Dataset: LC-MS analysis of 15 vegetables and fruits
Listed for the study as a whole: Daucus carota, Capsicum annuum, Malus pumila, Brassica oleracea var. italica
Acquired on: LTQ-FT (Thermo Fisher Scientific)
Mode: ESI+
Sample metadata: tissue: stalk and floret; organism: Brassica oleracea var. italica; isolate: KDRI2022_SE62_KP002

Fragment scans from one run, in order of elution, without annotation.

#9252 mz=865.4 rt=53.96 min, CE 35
1. 671.4 : 17
2. 672.4 : 6
3. 685.4 : 7
4. 686.4 : 3
5. 689.4 : 19
6. 690.4 : 8
7. 703.3 : 100
8. 704.3 : 41

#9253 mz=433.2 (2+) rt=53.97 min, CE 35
1. 144.9 : 9
2. 162.9 : 38
3. 177.0 : 48
4. 689.3 : 100
5. 703.3 : 73

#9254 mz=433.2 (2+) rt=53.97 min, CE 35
1. 144.9 : 10
2. 163.0 : 37
3. 176.9 : 55
4. 178.0 : 3
5. 352.2 : 3
6. 689.4 : 100
7. 690.4 : 30
8. 703.3 : 72
9. 704.3 : 24

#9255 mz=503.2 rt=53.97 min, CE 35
1. 280.8 : 9
2. 307.0 : 5
3. 327.7 : 5
4. 349.4 : 14
5. 372.9 : 5
6. 382.3 : 9
7. 405.1 : 6
8. 422.7 : 22
9. 423.3 : 9
10. 427.1 : 7
11. 453.9 : 10
12. 458.1 : 18
13. 459.2 : 17
14. 464.6 : 9
15. 467.1 : 16
16. 470.2 : 5
17. 471.8 : 9
18. 476.0 : 15
19. 482.9 : 9
20. 484.7 : 15
21. 485.4 : 100
22. 494.5 : 9

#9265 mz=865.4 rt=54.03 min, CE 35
1. 671.3 : 15
2. 685.4 : 8
3. 689.3 : 20
4. 703.3 : 100

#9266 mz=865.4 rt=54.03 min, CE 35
1. 671.4 : 16
2. 672.3 : 6
3. 685.4 : 7
4. 686.4 : 4
5. 689.4 : 19
6. 690.3 : 8
7. 703.3 : 100
8. 704.3 : 39

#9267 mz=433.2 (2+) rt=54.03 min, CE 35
1. 144.9 : 10
2. 162.9 : 31
3. 176.9 : 47
4. 689.3 : 100
5. 703.3 : 71

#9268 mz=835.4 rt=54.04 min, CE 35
1. 655.3 : 7
2. 671.3 : 3
3. 673.3 : 100
4. 689.4 : 5

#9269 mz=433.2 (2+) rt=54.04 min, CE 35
1. 144.9 : 11
2. 162.9 : 40
3. 177.0 : 55
4. 178.0 : 4
5. 689.3 : 100
6. 690.4 : 28
7. 703.4 : 70
8. 704.3 : 23

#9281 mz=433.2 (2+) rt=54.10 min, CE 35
1. 144.9 : 8
2. 162.9 : 31
3. 177.0 : 47
4. 689.3 : 100
5. 703.3 : 67

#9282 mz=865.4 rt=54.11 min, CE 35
1. 671.4 : 14
2. 672.4 : 5
3. 685.4 : 8
4. 686.4 : 3
5. 689.3 : 19
6. 690.3 : 7
7. 703.3 : 100
8. 704.3 : 38

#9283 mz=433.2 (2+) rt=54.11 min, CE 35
1. 145.0 : 11
2. 162.9 : 37
3. 176.9 : 58
4. 178.0 : 4
5. 689.3 : 100
6. 690.4 : 30
7. 703.3 : 70
8. 704.4 : 25

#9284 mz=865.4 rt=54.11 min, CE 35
1. 671.5 : 5
2. 672.4 : 14
3. 673.4 : 7
4. 686.5 : 8
5. 687.4 : 4
6. 689.3 : 6
7. 690.3 : 18
8. 691.3 : 10
9. 703.5 : 31
10. 704.4 : 100
11. 705.3 : 53

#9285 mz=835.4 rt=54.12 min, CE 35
1. 655.4 : 7
2. 671.3 : 4
3. 673.3 : 100
4. 689.3 : 7

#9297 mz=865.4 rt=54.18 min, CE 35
1. 671.4 : 4
2. 672.4 : 15
3. 673.4 : 6
4. 686.4 : 8
5. 687.4 : 3
6. 689.3 : 5
7. 690.3 : 21
8. 691.4 : 8
9. 703.5 : 32
10. 704.4 : 100
11. 705.3 : 39

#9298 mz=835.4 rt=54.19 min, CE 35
1. 655.5 : 7
2. 671.3 : 4
3. 673.3 : 100
4. 689.3 : 9

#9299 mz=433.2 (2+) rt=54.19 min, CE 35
1. 144.9 : 15
2. 162.9 : 46
3. 164.0 : 9
4. 176.9 : 70
5. 178.0 : 15
6. 689.4 : 65
7. 690.4 : 100
8. 691.4 : 16
9. 703.5 : 49
10. 704.3 : 67
11. 705.4 : 13

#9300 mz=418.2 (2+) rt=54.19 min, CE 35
1. 144.9 : 6
2. 147.0 : 10
3. 162.9 : 35
4. 337.1 : 4
5. 400.2 : 3
6. 673.3 : 100
7. 689.3 : 24

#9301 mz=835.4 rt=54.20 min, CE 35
1. 655.4 : 7
2. 656.5 : 3
3. 671.3 : 5
4. 673.3 : 100
5. 674.3 : 43
6. 689.4 : 8
7. 690.4 : 3

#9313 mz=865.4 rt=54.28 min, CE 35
1. 671.4 : 6
2. 672.4 : 16
3. 673.4 : 8
4. 686.4 : 9
5. 687.4 : 5
6. 689.5 : 7
7. 690.4 : 16
8. 691.4 : 9
9. 703.5 : 37
10. 704.4 : 100
11. 705.3 : 51

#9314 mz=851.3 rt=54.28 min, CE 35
1. 671.4 : 7
2. 689.3 : 100

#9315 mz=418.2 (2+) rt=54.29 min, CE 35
1. 144.9 : 7
2. 147.0 : 12
3. 163.0 : 39
4. 337.1 : 4
5. 400.3 : 3
6. 673.3 : 100
7. 689.3 : 31

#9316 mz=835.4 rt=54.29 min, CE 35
1. 655.4 : 8
2. 656.4 : 4
3. 671.4 : 7
4. 673.3 : 100
5. 674.3 : 47
6. 689.4 : 9
7. 690.4 : 5

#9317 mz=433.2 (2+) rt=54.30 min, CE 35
1. 144.9 : 13
2. 162.9 : 51
3. 163.9 : 5
4. 176.9 : 75
5. 178.0 : 9
6. 352.4 : 4
7. 689.3 : 100
8. 690.4 : 69
9. 691.3 : 4
10. 703.3 : 76
11. 704.3 : 52
12. 705.3 : 3

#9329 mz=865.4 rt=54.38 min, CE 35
1. 671.3 : 13
2. 685.4 : 8
3. 689.3 : 18
4. 703.3 : 100

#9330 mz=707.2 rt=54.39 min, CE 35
1. 207.0 : 100
2. 225.1 : 4
3. 325.1 : 3
4. 339.1 : 10
5. 351.1 : 20
6. 355.1 : 9
7. 368.6 : 12
8. 369.2 : 42
9. 421.1 : 5
10. 479.2 : 3
11. 491.2 : 3
12. 517.1 : 5
13. 527.0 : 4
14. 544.6 : 7
15. 545.3 : 9
16. 555.2 : 4
17. 583.3 : 5
18. 653.0 : 5
19. 670.4 : 4
20. 671.2 : 7
21. 688.6 : 18
22. 689.5 : 6

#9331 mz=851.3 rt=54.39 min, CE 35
1. 671.3 : 8
2. 689.3 : 100

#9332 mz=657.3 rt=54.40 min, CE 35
1. 203.0 : 7
2. 204.1 : 24
3. 219.0 : 9
4. 220.1 : 16
5. 275.2 : 57
6. 291.1 : 34
7. 375.3 : 3
8. 421.2 : 5
9. 437.3 : 13
10. 454.3 : 6
11. 477.4 : 7
12. 493.3 : 59
13. 494.5 : 4
14. 495.4 : 54
15. 511.3 : 100
16. 512.1 : 4
17. 639.3 : 15
18. 640.3 : 18

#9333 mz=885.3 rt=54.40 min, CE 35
1. 325.2 : 54
2. 337.1 : 21
3. 339.2 : 6
4. 349.4 : 11
5. 355.2 : 15
6. 369.1 : 100
7. 469.2 : 12
8. 481.2 : 7
9. 487.0 : 30
10. 499.1 : 10
11. 517.1 : 72
12. 590.4 : 8
13. 700.7 : 7
14. 703.3 : 9
15. 722.4 : 8
16. 723.5 : 7
17. 804.1 : 11
18. 840.7 : 8
19. 841.4 : 11
20. 849.6 : 7
21. 866.4 : 24
22. 867.5 : 10

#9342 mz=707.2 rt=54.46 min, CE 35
1. 207.0 : 100
2. 325.1 : 4
3. 339.2 : 9
4. 351.1 : 22
5. 355.1 : 11
6. 369.0 : 48
7. 391.2 : 4
8. 421.2 : 6
9. 509.0 : 4
10. 517.1 : 4
11. 544.5 : 6
12. 545.2 : 15
13. 583.2 : 3
14. 653.2 : 5
15. 671.1 : 6
16. 688.1 : 5
17. 689.2 : 8
